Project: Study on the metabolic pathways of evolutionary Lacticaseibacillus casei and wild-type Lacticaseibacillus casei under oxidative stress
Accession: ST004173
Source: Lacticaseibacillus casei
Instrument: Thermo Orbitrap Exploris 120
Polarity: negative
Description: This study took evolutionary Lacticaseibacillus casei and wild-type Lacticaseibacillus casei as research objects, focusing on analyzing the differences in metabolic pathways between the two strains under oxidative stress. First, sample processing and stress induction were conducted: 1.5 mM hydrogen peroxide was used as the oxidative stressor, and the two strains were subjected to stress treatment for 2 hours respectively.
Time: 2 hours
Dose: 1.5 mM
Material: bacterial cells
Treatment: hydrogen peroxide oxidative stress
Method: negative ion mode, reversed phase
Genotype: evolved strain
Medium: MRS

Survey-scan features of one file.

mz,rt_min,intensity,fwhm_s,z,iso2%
91.004,4.20,1.4e6,6,-,-
96.970,4.20,8.0e5,10,-,-
119.035,4.20,5.6e5,8,-,-
238.109,4.20,4.3e5,2,-,-
201.113,4.21,3.6e6,2,1,-
101.024,4.21,1.3e6,3,-,-
300.157,4.21,4.1e5,2,-,-
283.061,4.22,4.6e5,2,1,-
234.077,4.23,2.1e6,2,1,-
137.024,4.23,9.7e5,3,1,-
190.087,4.23,5.8e5,2,1,-
327.240,4.23,5.6e5,2,1,-
200.093,4.24,8.6e5,3,1,-
236.096,4.24,1.2e6,3,1,5
205.840,4.24,8.0e5,26,-,-
119.035,4.24,5.1e5,5,-,-
299.161,4.25,4.6e5,4,1,-
138.020,4.25,1.7e6,2,1,-
207.837,4.25,7.6e5,24,-,-
234.114,4.26,1.5e6,2,1,-
228.161,4.26,7.6e5,2,1,-
112.999,4.26,4.4e5,2,-,-
116.929,4.27,2.8e6,5,-,-
101.024,4.27,1.2e6,6,-,-
382.199,4.28,7.8e5,2,1,-
285.146,4.29,4.8e5,2,-,-
122.025,4.29,4.3e5,4,-,-
347.244,4.30,1.3e6,2,1,-
75.009,4.30,3.3e6,6,-,-
514.285,4.30,9.2e5,3,1,-
117.929,4.31,5.4e5,6,-,-
307.073,4.32,1.4e6,2,1,-
343.049,4.32,7.7e5,2,1,26
527.252,4.33,5.8e5,2,1,9
115.921,4.33,5.4e5,6,-,-
257.046,4.34,1.2e6,2,1,-
90.028,4.35,6.8e5,45,-,-
257.819,4.36,9.0e5,29,-,-
117.929,4.36,7.2e5,2,-,-
255.822,4.36,9.3e5,30,-,-
117.019,4.37,9.6e5,1,-,-
105.019,4.37,4.2e5,71,-,-
327.218,4.38,1.4e6,4,1,-
88.004,4.38,5.2e5,4,-,-
214.145,4.39,1.6e6,2,1,-
101.934,4.39,5.1e5,5,-,-
115.921,4.41,8.3e5,4,-,-
119.035,4.41,5.5e5,14,-,-
215.129,4.42,9.9e5,2,1,-
181.087,4.43,5.6e5,2,-,-
164.840,4.43,4.1e5,25,-,-
75.009,4.43,3.2e6,5,-,-
214.109,4.43,4.5e5,3,1,-
115.921,4.44,1.0e6,2,-,-
271.062,4.44,4.4e5,2,-,-
128.035,4.45,9.2e5,132,-,-
131.035,4.45,5.3e5,12,-,-
429.887,4.45,1.8e6,2,1,100
539.099,4.45,1.5e6,2,1,8
101.024,4.45,1.2e6,8,-,-
305.023,4.45,1.1e6,2,1,32
433.881,4.45,5.4e5,2,1,-
87.009,4.46,3.4e6,19,-,-
248.129,4.46,2.3e6,2,1,-
96.970,4.46,7.5e5,6,-,-
91.004,4.46,1.5e6,10,-,-
101.934,4.46,7.8e5,5,-,-
75.009,4.47,3.4e6,7,-,-
112.999,4.47,5.5e5,30,-,-
91.004,4.47,1.3e6,2,-,-
115.921,4.47,1.2e6,2,-,-
397.221,4.48,4.5e5,3,1,-
365.210,4.49,1.6e6,3,1,32
243.135,4.49,1.0e6,3,1,-
116.035,4.49,5.2e5,191,-,-
131.071,4.49,4.6e5,28,-,-
429.159,4.49,4.2e5,3,1,47
113.024,4.50,7.4e5,12,-,-
131.035,4.51,4.7e5,9,-,-
101.024,4.52,1.2e6,1,-,-
464.302,4.52,1.1e6,2,1,7
341.073,4.52,6.2e5,3,1,9
98.939,4.52,4.6e5,6,-,-
183.005,4.53,6.2e5,3,-,-
355.271,4.53,7.4e5,2,1,-
88.004,4.53,5.7e5,80,-,-
227.129,4.53,4.4e5,3,1,-
251.096,4.54,1.5e6,3,1,6
327.218,4.54,8.5e5,5,1,-
101.024,4.57,1.1e6,3,-,-
75.009,4.57,3.0e6,1,-,-
282.114,4.58,8.1e5,2,1,-
358.166,4.58,6.2e5,2,1,-
96.970,4.58,6.5e5,1,-,-
455.242,4.58,5.3e5,53,-,-
101.024,4.59,1.2e6,3,-,-
75.009,4.60,3.1e6,3,-,-
941.512,4.60,2.8e6,2,1,18
977.489,4.60,1.4e6,2,1,45
96.970,4.62,6.6e5,2,-,-
229.145,4.63,6.8e5,2,1,-
246.981,4.65,3.1e6,3,1,4
101.024,4.65,1.0e6,3,-,-
131.035,4.65,4.7e5,62,-,-
75.009,4.66,2.9e6,2,-,-
118.927,4.66,8.2e5,10,-,-
98.939,4.66,6.9e5,9,-,-
96.970,4.66,6.7e5,2,-,-
117.019,4.66,8.9e5,2,1,-
375.184,4.67,5.3e5,4,1,-
231.932,4.68,1.2e6,63,-,-
257.151,4.68,8.0e5,3,1,-
303.007,4.68,7.1e5,2,1,32
75.009,4.68,2.7e6,1,-,-
957.507,4.69,1.9e6,2,1,17
911.501,4.69,1.8e6,2,1,19
947.478,4.69,5.7e5,2,1,51
96.970,4.69,6.5e5,30,-,-
795.454,4.71,1.4e6,2,1,13
228.124,4.71,1.1e6,3,1,-
117.019,4.71,9.4e5,24,-,-
101.024,4.71,1.1e6,1,-,-
262.145,4.71,6.3e5,2,1,-
262.109,4.72,6.5e5,3,1,-
75.009,4.72,2.9e6,5,-,-
113.024,4.73,6.9e5,8,-,-
118.927,4.74,1.2e6,4,-,-
132.923,4.74,7.1e5,10,-,-
578.137,4.75,4.7e5,2,1,-
353.233,4.75,4.2e5,3,1,-
101.934,4.76,2.1e6,14,-,-
498.290,4.76,4.8e5,4,1,-
340.203,4.76,6.9e5,36,-,-
765.444,4.77,6.1e5,2,1,12
394.942,4.77,1.7e6,2,1,-
118.927,4.77,1.1e6,2,-,-
289.069,4.77,5.1e5,2,1,-
369.013,4.77,4.9e5,2,1,32
321.007,4.78,7.2e5,2,1,-
118.933,4.78,4.3e5,8,-,-
339.200,4.79,3.0e6,47,-,-
75.009,4.79,2.8e6,5,-,-
101.934,4.79,2.2e6,3,-,-
91.004,4.79,1.5e6,11,-,-
87.009,4.80,2.9e6,11,-,-
118.927,4.80,1.2e6,2,-,-
275.041,4.80,1.3e6,3,1,-
187.134,4.80,4.2e5,2,-,-
129.019,4.81,8.0e5,6,-,-
98.939,4.82,1.0e6,9,-,-
335.958,4.82,4.9e5,4,-,-
148.919,4.82,4.9e5,78,-,-
129.056,4.82,8.4e5,3,-,-
337.955,4.82,4.6e5,4,-,-
243.160,4.83,3.1e6,2,1,-
91.004,4.83,1.4e6,2,-,-
311.223,4.83,2.4e6,5,1,-
383.303,4.83,7.2e5,2,1,-
101.934,4.84,2.3e6,4,-,-
193.087,4.85,1.4e6,2,1,-
75.009,4.86,2.7e6,1,-,-
91.004,4.86,1.3e6,10,-,-
118.927,4.86,1.3e6,1,-,-
75.009,4.88,2.7e6,3,-,-
113.024,4.88,6.5e5,1,-,-
237.113,4.89,1.0e6,3,1,-
114.934,4.91,2.4e6,22,-,-
453.286,4.91,1.3e6,2,1,-
407.280,4.91,8.6e5,2,1,-
242.140,4.91,8.9e5,3,1,-
113.024,4.92,6.5e5,3,-,-
276.124,4.92,4.8e5,3,1,-
300.255,4.92,4.6e5,2,1,-
118.927,4.92,1.4e6,5,1,-
132.923,4.93,8.2e5,13,-,-
340.860,4.93,4.1e5,54,-,-
309.174,4.94,1.6e6,10,1,-
98.939,4.94,1.2e6,5,-,-
129.056,4.94,7.1e5,2,-,-
253.145,4.94,4.6e5,2,1,-
177.092,4.95,1.3e6,2,1,-
469.257,4.95,1.1e6,57,-,-
351.212,4.95,4.1e5,4,-,-
437.291,4.96,2.1e6,2,1,5
128.035,4.96,9.4e5,67,-,-
75.009,4.97,2.7e6,5,-,-
101.024,4.97,9.5e5,11,-,-
87.009,4.97,2.5e6,5,-,-
98.939,4.97,1.2e6,1,-,-
309.207,4.98,9.7e5,6,1,-
645.326,4.98,2.4e6,48,-,-
349.215,4.98,1.3e6,4,1,-
413.164,4.98,9.3e5,4,1,16
118.933,4.98,5.2e5,10,-,-
461.169,4.98,4.6e5,4,-,-
485.282,4.98,1.0e6,45,1,-
129.056,4.98,7.2e5,5,-,-
381.226,4.98,6.6e5,4,-,-
98.939,4.99,1.3e6,3,-,-
101.934,4.99,2.9e6,2,-,-
118.927,4.99,1.4e6,1,-,-
447.134,5.00,5.6e5,4,-,-
329.234,5.01,2.2e6,2,1,-
448.307,5.01,4.4e5,2,1,-
116.921,5.02,5.2e5,10,-,-
112.999,5.02,4.6e5,10,-,-
113.024,5.03,6.0e5,7,-,-
118.933,5.03,4.8e5,3,-,-
118.927,5.03,1.4e6,3,-,-
91.004,5.04,1.1e6,3,-,-
102.934,5.04,5.4e5,74,-,-
236.106,5.04,4.6e5,3,-,-
101.934,5.05,2.9e6,3,-,-
116.932,5.05,1.1e6,1,1,-
100.937,5.05,4.7e5,1,-,-
116.935,5.05,4.1e5,2,-,-
113.024,5.07,5.3e5,1,-,-
101.934,5.07,2.9e6,2,-,-
87.009,5.07,2.4e6,15,-,-
98.939,5.08,1.5e6,4,-,-
299.776,5.09,4.7e5,43,-,-
118.927,5.10,1.5e6,2,-,-
217.854,5.10,2.1e6,58,-,-
112.999,5.10,4.4e5,59,-,-
329.233,5.12,3.3e6,4,1,2
117.019,5.12,8.0e5,19,-,-
101.934,5.13,3.0e6,3,-,-
118.933,5.14,5.2e5,5,-,-
114.934,5.14,2.8e6,17,-,-
327.218,5.14,4.7e5,9,1,-
101.024,5.15,8.9e5,6,-,-
539.299,5.15,6.1e5,43,-,-
129.056,5.17,7.1e5,44,-,-
98.939,5.17,1.4e6,2,-,-
431.184,5.19,1.5e6,2,1,-
420.250,5.19,2.0e6,2,1,-
492.181,5.19,6.7e5,2,1,-
374.245,5.19,4.6e5,2,1,-
101.934,5.20,3.2e6,4,-,-
118.927,5.20,1.5e6,1,-,-
98.939,5.20,1.4e6,4,-,-
341.176,5.20,4.5e5,2,-,-
345.228,5.21,2.2e6,3,1,-
309.207,5.21,1.2e6,3,1,-
291.197,5.21,4.5e5,3,-,-
116.934,5.22,4.5e5,56,-,-
234.820,5.23,1.4e6,59,-,-
192.929,5.23,1.1e6,84,-,-
214.859,5.23,1.0e6,60,-,-
236.817,5.23,5.5e5,43,-,-
116.921,5.24,6.2e5,10,-,-
239.129,5.25,1.4e6,2,1,-
381.226,5.25,6.3e5,5,1,-
98.939,5.25,1.7e6,4,-,-
349.215,5.25,1.0e6,5,1,37
116.922,5.25,5.5e5,1,-,-
118.927,5.26,1.6e6,5,-,-
413.164,5.26,5.4e5,5,1,59
646.330,5.27,7.8e5,49,-,-
113.024,5.27,6.1e5,45,-,-
329.233,5.28,7.1e5,7,1,-
91.004,5.29,9.7e5,6,-,-
279.767,5.29,8.2e5,83,-,-
194.082,5.29,7.2e5,2,-,-
118.933,5.30,5.4e5,10,-,-
253.794,5.30,4.9e5,44,-,-
309.207,5.30,1.2e6,5,-,-
118.927,5.31,1.8e6,3,-,-
215.165,5.31,1.3e6,2,1,-
98.939,5.33,1.9e6,3,-,-
368.977,5.33,5.0e5,6,-,-
241.793,5.33,4.7e5,81,-,-
114.934,5.33,2.7e6,5,-,-
355.158,5.33,1.9e6,9,-,-
374.132,5.33,9.8e5,8,-,-
218.853,5.33,9.4e5,59,-,-
316.779,5.33,8.6e5,64,-,-
174.864,5.33,7.5e5,57,-,-
194.924,5.33,5.1e5,80,-,-
412.966,5.34,1.1e6,6,-,-
118.933,5.34,5.1e5,2,-,-
923.506,5.35,5.1e5,60,-,-
356.160,5.35,5.0e5,9,-,-
384.161,5.35,4.3e5,11,-,-
100.936,5.36,5.7e5,2,-,-
98.939,5.37,1.9e6,4,-,-
277.770,5.37,8.8e5,83,-,-
75.009,5.37,2.0e6,2,-,-
208.825,5.37,5.9e5,72,-,-
318.779,5.38,5.0e5,43,-,-
199.851,5.38,9.9e5,64,-,-
75.009,5.39,2.0e6,5,-,-
279.160,5.39,8.5e5,3,1,-
118.933,5.39,5.6e5,4,-,-
114.934,5.41,2.7e6,5,-,-
339.166,5.41,2.3e6,2,1,7
315.254,5.41,2.1e6,3,1,-
91.004,5.41,9.8e5,7,-,-
293.161,5.41,7.5e5,2,1,-
329.138,5.41,6.3e5,2,-,-
353.200,5.41,8.6e5,12,-,-
391.285,5.45,4.3e5,2,1,-
118.927,5.46,1.6e6,2,-,-
484.276,5.46,1.1e6,77,-,-
98.939,5.46,1.9e6,4,-,-
297.733,5.46,1.0e6,47,1,-
116.923,5.47,4.4e5,4,-,-
75.009,5.48,2.1e6,8,-,-
581.138,5.49,1.3e6,4,-,-
383.241,5.50,6.7e5,2,1,-
351.231,5.51,1.3e6,2,1,29
415.179,5.51,5.3e5,2,1,43
299.730,5.51,5.4e5,49,-,-
295.736,5.52,8.2e5,46,-,-
117.019,5.52,7.3e5,7,-,-
91.004,5.52,9.0e5,5,-,-
272.093,5.52,5.2e5,2,-,-
118.933,5.53,5.5e5,5,-,-
383.223,5.53,4.1e5,2,1,-
114.934,5.54,2.8e6,3,-,-
118.927,5.54,1.4e6,2,-,-
327.254,5.54,7.2e5,4,1,-
309.207,5.54,5.3e5,5,-,-
407.248,5.54,4.1e5,10,1,-
645.151,5.54,2.4e6,4,1,4
717.081,5.55,7.7e5,4,1,-
635.122,5.55,6.9e5,3,1,25
285.112,5.55,6.1e5,2,-,-
295.140,5.55,1.7e6,2,1,7
745.076,5.55,1.0e6,4,1,11
374.000,5.55,5.5e5,2,1,51
349.060,5.55,5.1e5,2,1,-
249.135,5.55,4.3e5,2,-,-
118.927,5.56,1.4e6,2,-,-
597.133,5.57,9.9e5,3,1,-
118.933,5.57,5.9e5,6,-,-
91.004,5.58,7.8e5,7,-,-
116.922,5.58,5.8e5,2,-,-
118.927,5.58,1.3e6,1,-,-
355.249,5.59,2.6e6,4,-,-
338.761,5.59,4.3e5,63,-,-
781.094,5.59,1.0e6,3,-,-
809.088,5.60,3.2e6,4,1,-
709.163,5.60,1.8e6,3,1,-
356.252,5.60,5.5e5,4,-,-
98.939,5.61,2.2e6,10,-,-
75.009,5.61,1.9e6,2,-,-
661.146,5.62,1.2e6,3,1,-
116.923,5.62,5.4e5,2,-,-
761.071,5.62,4.9e5,3,-,-
733.076,5.62,4.2e5,3,1,-
602.483,5.63,1.6e6,131,-,-
845.106,5.64,8.9e5,5,1,-
825.083,5.66,1.2e6,2,1,13
725.158,5.66,7.7e5,3,1,-
909.119,5.67,7.5e5,5,1,-
677.476,5.67,4.8e5,124,-,-
118.933,5.69,4.9e5,5,-,-
173.926,5.69,4.4e5,17,-,-
889.096,5.69,1.3e6,3,1,-
789.170,5.70,5.6e5,3,1,-
75.009,5.71,1.7e6,7,-,-
973.131,5.71,6.2e5,5,1,-
239.067,5.71,1.4e6,3,1,-
91.004,5.71,8.7e5,25,-,-
293.212,5.72,2.3e6,3,-,-
311.223,5.73,1.9e6,5,1,-
953.108,5.73,1.1e6,2,1,13
853.183,5.73,5.0e5,3,1,-
294.216,5.74,4.2e5,3,-,-
118.933,5.74,5.1e5,47,-,-
691.491,5.74,4.3e5,91,-,-
773.176,5.75,1.8e6,8,1,-
221.155,5.75,4.2e5,2,-,-
283.170,5.75,6.2e5,2,1,-
763.147,5.75,5.1e5,5,1,29
733.503,5.75,4.4e5,101,-,-
201.802,5.76,2.8e6,56,-,-
98.939,5.76,2.4e6,9,-,-
155.866,5.76,1.1e6,54,-,-
99.926,5.76,7.7e5,66,-,-
381.174,5.76,2.1e6,6,1,-
400.148,5.76,1.4e6,5,-,-
442.090,5.76,1.3e6,5,1,90
182.989,5.76,9.9e5,108,-,-
339.254,5.77,2.6e6,3,1,-
207.837,5.77,7.3e5,14,-,-
198.808,5.77,6.9e5,50,-,-
205.840,5.77,6.6e5,22,-,-
645.026,5.77,4.8e5,2,-,-
410.177,5.77,4.7e5,6,1,-
402.144,5.77,4.6e5,5,1,-
383.280,5.77,2.1e6,2,1,-
725.158,5.77,4.7e5,5,-,-
427.306,5.78,1.2e6,3,1,-
471.333,5.78,7.2e5,3,1,-
837.188,5.78,1.9e6,6,1,-
827.159,5.78,5.5e5,5,-,-
98.939,5.79,2.4e6,2,-,-
355.228,5.79,1.3e6,2,1,-
